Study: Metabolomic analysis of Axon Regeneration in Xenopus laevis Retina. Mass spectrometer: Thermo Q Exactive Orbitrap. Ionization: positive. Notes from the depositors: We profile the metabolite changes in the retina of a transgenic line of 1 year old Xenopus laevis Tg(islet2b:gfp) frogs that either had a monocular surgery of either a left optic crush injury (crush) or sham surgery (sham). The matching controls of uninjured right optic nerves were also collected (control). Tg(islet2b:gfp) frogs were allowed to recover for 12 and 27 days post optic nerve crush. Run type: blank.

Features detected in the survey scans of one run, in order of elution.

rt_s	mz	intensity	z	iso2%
42	368.1763	4.6e4	-	-
42	587.1150	4.6e4	-	-
42	157.1332	4.6e4	-	-
42	334.2862	4.5e4	-	-
42	345.2445	4.5e4	-	-
42	550.3490	4.4e4	-	-
42	242.2470	4.4e4	-	-
42	388.3926	4.4e4	-	-
42	307.0781	4.3e4	-	-
42	69.7726	4.3e4	-	-
42	703.3776	4.3e4	-	-
42	158.9637	4.2e4	-	-
42	499.2208	4.1e4	-	-
42	570.4560	4.1e4	-	-
42	763.3777	4.1e4	-	-
42	766.5294	4.0e4	-	-
42	321.2917	4.0e4	-	-
42	438.2380	3.9e4	-	-
42	77.0389	3.9e4	-	-
42	314.3239	3.6e4	-	-
42	126.1275	3.6e4	-	-
42	423.0440	3.6e4	-	-
42	226.9508	3.6e4	-	-
42	123.9714	3.6e4	-	-
42	342.2112	3.6e4	-	-
42	512.4146	3.5e4	-	-
42	254.1588	3.5e4	-	-
48	87.0921	2.1e5	-	-
53	182.1898	4.7e5	-	-
53	291.2155	4.1e5	1	-
53	139.1226	3.3e5	-	-
53	278.0663	3.1e5	2	-
53	195.1222	2.5e5	-	-
53	309.2260	2.1e5	-	-
53	239.1481	1.8e5	-	-
53	141.1382	1.4e5	-	-
53	283.1742	1.2e5	-	-
53	279.1002	1.0e5	-	-
53	141.1018	8.4e4	-	-
53	293.1078	5.9e4	-	-
53	237.1689	5.1e4	-	-
54	165.0505	4.6e5	1	12
54	184.0450	1.4e5	-	-
54	233.1741	9.2e4	-	-
54	319.2830	6.9e4	-	-
54	333.2986	4.1e4	-	-
59	206.0771	1.8e5	-	-
60	225.0715	3.5e5	1	14
60	102.0552	3.4e5	-	-
60	115.1231	2.5e5	-	-
60	342.1011	2.0e5	1	-
60	115.0868	1.6e5	-	-
60	602.2361	1.4e5	1	-
60	284.3377	1.2e5	-	-
60	285.3267	1.0e5	-	-
60	551.2524	8.3e4	-	-
60	630.2674	7.5e4	-	-
60	226.0723	4.1e4	-	-
60	81.9883	3.5e4	-	-
61	97.0763	9.0e4	-	-
62	268.2112	5.0e5	-	-
62	326.3772	5.0e5	1	-
62	371.0912	4.9e5	1	-
62	240.1799	4.5e5	-	-
62	277.0770	4.5e5	1	-
62	167.1539	4.5e5	-	-
62	146.1172	4.4e5	-	-
62	313.3203	4.2e5	1	-
62	437.2345	4.1e5	1	-
62	576.4091	4.0e5	1	-
62	318.2783	4.0e5	1	-
62	336.2734	4.0e5	1	-
62	365.1561	3.9e5	1	-
62	532.3830	3.7e5	1	-
62	291.2154	3.6e5	-	-
62	610.3702	3.6e5	1	22
62	86.0969	3.6e5	-	-
62	328.2320	3.6e5	1	-
62	212.1487	3.4e5	-	-
62	195.1223	3.4e5	-	-
62	242.2835	3.4e5	-	-
62	493.3122	3.4e5	1	-
62	476.3054	3.4e5	1	-
62	488.3568	3.4e5	1	-
62	409.1822	3.4e5	-	-
62	495.0892	3.4e5	1	-
62	366.2912	3.3e5	1	31
62	69.0454	3.3e5	-	-
62	348.3251	3.3e5	1	-
62	174.1848	3.3e5	-	-
62	271.1509	3.3e5	-	-
62	566.3440	3.3e5	-	-
62	114.1278	3.1e5	-	-
62	285.2894	3.1e5	1	-
62	350.1658	3.0e5	1	-
62	259.1508	3.0e5	-	-
62	217.0772	2.9e5	-	-
62	258.2784	2.9e5	-	-
62	314.3044	2.9e5	1	-
62	111.0917	2.8e5	-	-
62	522.3179	2.8e5	1	32
62	309.2260	2.8e5	-	-
62	155.1539	2.8e5	-	-
62	270.2784	2.8e5	-	-
62	620.4352	2.7e5	1	-
62	239.1482	2.6e5	-	-
62	368.4240	2.6e5	1	-
62	453.2083	2.6e5	-	-
62	537.3383	2.6e5	1	-
62	326.2529	2.6e5	-	-
62	146.9800	2.5e5	-	-
62	321.1300	2.5e5	-	-
62	338.2598	2.5e5	1	31
62	271.2737	2.4e5	-	-
62	654.3962	2.4e5	1	27
62	245.1353	2.4e5	-	-
62	527.2733	2.3e5	-	-
62	449.2860	2.3e5	1	-
62	341.2653	2.3e5	-	-
62	299.3050	2.3e5	1	-
62	520.3315	2.3e5	1	-
62	481.2605	2.3e5	-	-
62	91.0544	2.3e5	-	-
62	371.2393	2.2e5	-	-
62	196.0035	2.2e5	-	-
62	444.3306	2.2e5	1	-
62	265.0840	2.1e5	-	-
62	354.2839	2.0e5	-	-
62	483.2471	2.0e5	-	-
62	405.0522	2.0e5	-	-
62	597.3382	1.9e5	-	-
62	590.4246	1.9e5	1	-
62	270.3147	1.9e5	-	-
62	312.2887	1.9e5	-	-
62	698.4220	1.9e5	1	-
62	634.4508	1.9e5	1	-
62	511.0843	1.9e5	1	-
62	118.1226	1.8e5	-	-
62	141.1019	1.8e5	-	-
62	327.2497	1.8e5	-	-
62	546.3985	1.8e5	1	-
62	289.1403	1.8e5	-	-
62	374.3406	1.7e5	-	-
62	571.2993	1.7e5	-	-
62	581.3644	1.7e5	-	-
62	664.4613	1.7e5	1	-
62	478.2918	1.7e5	1	-
62	372.2581	1.7e5	-	-
62	553.3121	1.6e5	1	-
62	615.3253	1.6e5	-	-
62	312.3616	1.6e5	-	-
62	296.2937	1.6e5	-	-
62	295.0779	1.5e5	-	-
62	255.1560	1.5e5	-	-
62	625.3905	1.5e5	-	-
62	228.2317	1.5e5	-	-
62	497.2344	1.4e5	-	-
62	631.2994	1.4e5	-	-
62	587.2732	1.4e5	-	-
62	330.3145	1.4e5	-	-
62	507.3277	1.4e5	1	-
62	153.1383	1.4e5	-	-
62	502.3723	1.4e5	-	-
62	302.2835	1.4e5	-	-
62	315.1770	1.3e5	-	-
62	678.4770	1.3e5	1	-
62	708.4875	1.3e5	1	-
62	641.3646	1.3e5	-	-
62	408.2438	1.3e5	-	-
62	329.1926	1.3e5	-	-
62	391.1924	1.3e5	-	-
62	579.1599	1.3e5	1	-
62	148.0965	1.2e5	-	-
62	158.1536	1.2e5	-	-
62	303.1407	1.2e5	-	-
62	389.2497	1.2e5	-	-
62	479.0944	1.2e5	-	-
62	355.1234	1.2e5	-	-
62	564.3576	1.2e5	-	-
62	231.1197	1.2e5	-	-
62	347.1298	1.2e5	-	-
62	254.1954	1.2e5	-	-
62	321.2203	1.1e5	-	-
62	355.2809	1.1e5	-	-
62	195.1487	1.1e5	-	-
62	229.1405	1.1e5	-	-
62	184.0450	1.1e5	-	-
62	272.2939	1.1e5	-	-
62	403.1922	1.1e5	-	-
62	293.0447	1.1e5	-	-
62	675.3256	1.1e5	-	-
62	405.2600	1.1e5	-	-
62	659.3513	1.1e5	-	-
62	121.9743	1.1e5	-	-
62	71.0820	1.1e5	-	-
62	347.1820	1.1e5	-	-
62	116.1070	1.1e5	-	-
62	543.2470	1.0e5	-	-
62	295.0875	1.0e5	-	-
62	144.1380	1.0e5	-	-
62	551.3540	1.0e5	-	-
62	366.2841	1.0e5	-	-
62	171.1487	1.0e5	-	-
62	439.2207	1.0e5	-	-
62	742.4487	9.9e4	-	-
62	536.3640	9.8e4	1	-
62	403.0811	9.7e4	-	-
62	611.3544	9.6e4	-	-
62	407.0489	9.6e4	-	-
62	286.0637	9.6e4	-	-
62	230.2472	9.5e4	-	-
62	472.3621	9.5e4	-	-
62	259.1144	9.4e4	-	-
62	525.2870	9.4e4	-	-
62	290.1662	9.2e4	-	-
62	373.2187	9.1e4	-	-
62	338.1659	9.1e4	-	-
62	347.1666	8.9e4	-	-
62	722.5031	8.9e4	-	-
62	283.1743	8.7e4	-	-
62	541.2606	8.5e4	-	-
62	595.3799	8.5e4	-	-
62	129.1385	8.4e4	-	-
62	293.1077	8.4e4	-	-
62	452.3205	8.4e4	-	-
62	155.1175	8.3e4	-	-
62	568.3410	8.2e4	-	-
62	425.2859	8.2e4	-	-
62	213.1092	8.2e4	-	-
62	655.3795	8.2e4	-	-
62	417.2078	8.2e4	-	-
62	463.3016	8.1e4	-	-
62	172.1691	8.0e4	-	-
62	138.0910	7.9e4	-	-
62	187.0937	7.9e4	-	-
62	329.1714	7.9e4	-	-
62	705.1335	7.9e4	-	-
62	509.2863	7.8e4	-	-
62	186.1847	7.8e4	-	-
62	200.2367	7.7e4	-	-
62	254.2835	7.7e4	-	-
62	276.2682	7.7e4	-	-
62	380.2125	7.7e4	-	-
62	317.1926	7.6e4	-	-
62	334.2862	7.6e4	-	-
62	669.4164	7.6e4	-	-
62	639.4060	7.5e4	-	-
62	529.2703	7.5e4	-	-
62	340.3927	7.5e4	-	-
62	457.2757	7.3e4	-	-
62	597.1303	7.3e4	-	-
62	434.2657	7.2e4	-	-
62	608.3839	7.2e4	-	-
62	416.2845	7.1e4	-	-
62	421.0469	7.1e4	-	-
62	786.4743	7.0e4	-	-
62	237.1690	7.0e4	-	-
62	361.1454	6.9e4	-	-
62	91.0536	6.8e4	-	-
62	212.2004	6.8e4	-	-
62	286.3097	6.8e4	-	-
62	573.2960	6.8e4	-	-
62	200.2004	6.8e4	-	-
62	474.2908	6.7e4	-	-
62	385.2912	6.7e4	-	-
62	199.0007	6.7e4	-	-
62	339.1286	6.7e4	-	-
62	394.3517	6.6e4	-	-
62	569.3127	6.6e4	-	-
62	132.1017	6.5e4	-	-
62	462.2968	6.5e4	-	-
62	183.1618	6.5e4	-	-
62	280.2991	6.5e4	-	-
62	117.1022	6.4e4	-	-
62	355.1142	6.4e4	-	-
62	270.2424	6.3e4	-	-
62	399.3069	6.3e4	-	-
62	339.1193	6.3e4	-	-
62	408.3673	6.2e4	-	-
62	567.3281	6.2e4	-	-
62	128.1432	6.2e4	-	-
62	299.1824	6.1e4	-	-
62	272.2575	6.0e4	-	-
62	703.3777	6.0e4	-	-
62	485.2440	6.0e4	-	-
62	685.3910	6.0e4	-	-
62	458.3461	5.9e4	-	-
62	893.2093	5.8e4	-	-
62	752.5138	5.7e4	-	-
62	376.3563	5.7e4	-	-
62	226.1644	5.7e4	-	-
62	443.3330	5.7e4	-	-
62	342.2111	5.6e4	-	-
62	428.3359	5.6e4	-	-
62	212.9855	5.6e4	-	-
62	326.1573	5.5e4	-	-
62	526.4303	5.5e4	-	-
62	699.4060	5.4e4	-	-
62	719.3517	5.4e4	-	-
62	183.0611	5.2e4	-	-
62	482.4036	5.2e4	-	-
62	148.9931	5.2e4	-	-
62	392.2124	5.1e4	-	-
62	556.4404	5.1e4	-	-
62	468.3883	5.1e4	-	-
62	316.3205	4.9e4	-	-
62	378.1969	4.9e4	-	-
62	310.2575	4.8e4	-	-
62	116.1434	4.8e4	-	-
62	512.4143	4.8e4	-	-
62	550.6270	4.7e4	-	-
62	178.1223	4.7e4	-	-
62	441.1755	4.6e4	-	-
62	506.3531	4.6e4	-	-
62	570.4561	4.5e4	-	-
62	366.1972	4.5e4	-	-
62	362.3041	4.5e4	-	-
67	86.0968	4.7e5	-	-
67	102.0916	3.8e5	-	-
67	88.1125	1.9e5	-	-
67	291.2155	1.8e5	-	-
67	97.0763	1.2e5	-	-
67	309.2261	1.2e5	-	-
67	184.0450	8.5e4	-	-
67	75.0940	4.4e4	-	-
68	300.2009	5.3e5	-	-
68	240.1799	3.7e5	-	-
68	277.0770	3.5e5	1	-
68	130.1588	3.1e5	-	-
68	284.2061	3.0e5	-	-
68	336.2734	2.6e5	-	-
68	217.0772	2.2e5	-	-
68	350.3255	1.9e5	-	-
68	206.0770	1.9e5	-	-
68	350.1658	1.7e5	-	-
68	299.3050	1.4e5	-	-
68	271.2737	1.4e5	-	-
68	558.1812	1.4e5	-	-
68	174.1849	1.3e5	-	-
68	295.0875	1.1e5	-	-
68	118.1226	1.0e5	-	-
68	239.1482	9.3e4	-	-
68	408.2438	8.1e4	-	-
68	91.0544	8.1e4	-	-
68	284.3410	8.0e4	-	-
68	233.1741	7.7e4	-	-
68	355.1234	7.5e4	-	-
68	254.1954	7.4e4	-	-
68	536.3638	6.9e4	-	-
68	434.2655	6.8e4	-	-
68	282.2270	6.4e4	-	-
68	338.1658	6.3e4	-	-
68	252.2162	6.0e4	-	-
68	278.2321	5.4e4	-	-
68	428.3358	5.3e4	-	-
68	394.3516	4.8e4	-	-
68	462.2968	4.7e4	-	-
68	286.3096	3.9e4	-	-
69	74.0984	5.6e4	-	-
72	83.0626	5.8e4	-	-
74	82.0531	4.1e5	-	-
74	206.0771	1.3e5	-	-
75	349.1823	3.7e5	1	-
75	387.0861	3.5e5	1	10
75	576.4092	3.0e5	1	-
75	371.0913	2.8e5	-	-
75	602.2360	2.8e5	-	-
75	393.2084	2.6e5	1	-
75	493.3123	2.1e5	1	-
75	366.2912	1.9e5	1	-
75	365.1563	1.8e5	-	-
75	285.2894	1.8e5	-	-
75	256.2628	1.8e5	-	-
75	409.1823	1.7e5	-	-
75	106.0458	1.7e5	-	-
75	664.4615	1.6e5	-	-
75	527.2733	1.6e5	-	-
75	83.0620	1.4e5	-	-
75	449.2861	1.4e5	-	-
75	321.1301	1.4e5	-	-
75	597.3384	1.3e5	-	-
75	453.2082	1.3e5	-	-
75	371.2394	1.2e5	-	-
75	405.0522	1.2e5	-	-
75	634.4510	1.2e5	1	-
75	483.2472	1.2e5	-	-
75	537.3384	1.2e5	-	-
75	587.2733	1.1e5	-	-
75	581.3645	1.1e5	-	-
75	403.1923	1.1e5	-	-
75	553.3123	1.0e5	-	-
75	571.2994	1.0e5	-	-
75	312.3617	1.0e5	-	-
75	631.2993	9.9e4	-	-
75	641.3646	9.7e4	-	-
75	502.3724	9.4e4	-	-
75	380.3361	9.3e4	-	-
75	81.9883	9.0e4	-	-
75	611.3734	8.9e4	-	-
75	625.3908	8.8e4	-	-
